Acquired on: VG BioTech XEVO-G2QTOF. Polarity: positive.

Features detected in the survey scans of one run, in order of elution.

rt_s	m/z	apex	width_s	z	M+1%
196	127.075	3.2e2	5	-	-
196	369.123	3.2e2	6	-	-
196	167.035	2.8e2	5	-	-
196	549.148	2.4e2	5	-	-
196	85.028	2.1e2	4	-	-
196	137.097	2.0e2	6	-	-
196	127.037	1.9e2	15	-	-
196	111.042	1.5e2	11	-	-
196	482.190	1.3e2	6	-	-
196	205.084	2.5e2	5	-	-
196	225.109	2.4e2	7	-	-
196	484.201	1.6e2	10	-	-
196	531.121	1.2e2	8	-	-
197	652.252	4.0e2	18	-	-
197	691.197	2.5e2	11	-	-
197	182.984	2.4e2	14	-	-
197	111.020	2.2e2	8	-	-
197	495.718	2.0e2	5	-	-
197	403.159	1.9e2	3	-	-
198	423.179	4.4e2	5	-	-
198	652.229	3.6e2	7	-	-
198	207.103	2.9e2	17	-	-
198	145.049	2.6e2	7	-	-
198	435.165	2.3e2	23	-	-
198	169.123	1.9e2	7	-	-
198	141.092	1.7e2	7	-	-
200	625.162	3.6e2	12	-	-
200	319.126	3.6e2	3	-	-
200	265.155	1.6e2	9	-	-
200	331.122	1.5e2	9	-	-
201	290.082	5.5e2	8	-	-
201	163.076	5.4e2	7	-	-
201	527.188	5.1e2	7	-	-
201	179.106	5.1e2	7	-	-
201	137.059	4.0e2	9	-	-
201	427.140	2.8e2	11	-	-
201	517.131	1.2e2	18	-	-
204	245.088	5.0e2	9	-	-
204	171.103	5.0e2	8	-	-
204	662.181	2.3e2	12	-	-
205	470.655	5.0e2	3	-	-
205	395.061	3.1e2	9	-	-
205	171.144	1.4e2	21	-	-
206	139.038	4.4e2	6	-	-
206	656.195	2.0e2	9	-	-
206	400.127	1.9e2	11	-	-
206	528.198	1.4e2	6	-	-
207	730.176	4.7e2	4	-	-
207	147.078	2.2e2	22	-	-
207	479.146	1.8e2	8	-	-
207	193.120	1.7e2	11	-	-
208	211.130	5.2e2	15	-	-
208	119.085	5.1e2	6	-	-
208	640.215	4.7e2	7	-	-
208	427.163	4.6e2	6	-	-
208	137.096	4.4e2	5	-	-
208	421.149	3.8e2	8	-	-
208	950.263	3.7e2	6	-	-
208	389.216	3.0e2	10	-	-
208	1017.331	1.5e2	10	-	-
211	207.099	5.3e2	6	-	-
211	578.263	1.7e2	8	-	-
211	481.173	1.7e2	9	-	-
211	651.236	1.6e2	10	-	-
211	663.189	1.3e2	15	-	-
212	303.134	5.2e2	8	-	-
212	709.189	4.2e2	8	-	-
212	169.085	1.7e2	31	-	-
212	153.090	1.6e2	13	-	-
212	871.248	1.2e2	24	-	-
213	537.209	6.0e2	12	-	-
213	164.070	5.7e2	3	-	-
213	275.091	3.7e2	5	-	-
213	186.956	3.4e2	14	-	-
213	179.108	3.0e2	3	-	-
213	481.143	2.6e2	15	-	-
213	167.106	2.4e2	11	-	-
213	153.127	2.2e2	21	-	-
213	505.185	1.4e2	13	-	-
213	135.083	1.2e2	8	-	-
214	355.094	5.0e2	7	-	-
214	782.300	4.1e2	5	-	-
214	130.966	3.7e2	11	-	-
214	223.132	3.4e2	13	-	-
214	775.284	3.0e2	4	-	-
214	542.213	2.7e2	5	-	-
214	937.344	1.6e2	5	-	-
214	165.093	1.6e2	14	-	-
215	723.241	3.8e2	8	-	-
215	337.088	2.9e2	5	-	-
215	182.981	2.4e2	8	-	-
215	933.269	2.3e2	5	-	-
215	127.040	2.3e2	11	-	-
215	171.993	2.0e2	19	-	-
215	257.080	1.7e2	4	-	-
215	545.196	1.5e2	6	-	-
215	511.115	1.5e2	8	-	-
215	183.101	1.2e2	9	-	-
216	383.151	4.9e2	6	-	-
216	330.110	4.6e2	5	-	-
